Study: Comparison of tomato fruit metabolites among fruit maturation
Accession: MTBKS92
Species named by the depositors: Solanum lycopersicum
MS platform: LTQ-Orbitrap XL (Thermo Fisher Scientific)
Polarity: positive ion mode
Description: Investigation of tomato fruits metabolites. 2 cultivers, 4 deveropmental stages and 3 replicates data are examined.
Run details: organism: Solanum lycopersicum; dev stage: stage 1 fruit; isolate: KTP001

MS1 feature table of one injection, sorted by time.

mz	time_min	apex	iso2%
578.406	0.19	4.2e4	-
172.153	0.48	4.1e4	-
578.273	0.57	3.2e4	-
327.060	0.63	4.7e4	-
577.907	0.71	1.2e5	-
255.939	0.71	9.2e4	-
577.858	0.71	9.0e4	-
296.943	0.73	2.1e5	-
186.044	0.73	2.0e5	-
143.997	0.73	2.0e5	-
249.046	0.73	1.9e5	-
327.067	0.73	1.9e5	-
227.984	0.73	1.7e5	-
257.977	0.73	1.7e5	-
231.035	0.73	1.5e5	-
353.947	0.73	1.5e5	-
187.082	0.73	1.5e5	-
228.968	0.73	1.4e5	-
189.097	0.73	1.4e5	-
214.918	0.73	1.4e5	-
190.052	0.73	1.4e5	-
255.944	0.73	1.3e5	-
129.979	0.73	1.3e5	-
190.075	0.73	1.2e5	-
160.993	0.73	1.2e5	-
298.940	0.73	1.1e5	-
148.976	0.73	1.0e5	-
442.878	0.73	9.3e4	-
124.024	0.73	9.0e4	-
122.532	0.73	6.9e4	-
199.159	0.73	5.5e4	-
143.050	0.73	5.4e4	-
188.077	0.73	5.3e4	-
190.115	0.73	3.5e4	-
112.112	0.75	2.0e5	-
327.071	0.75	1.9e5	-
113.532	0.75	1.5e5	-
190.057	0.75	1.4e5	-
190.066	0.75	1.4e5	-
190.070	0.75	1.4e5	-
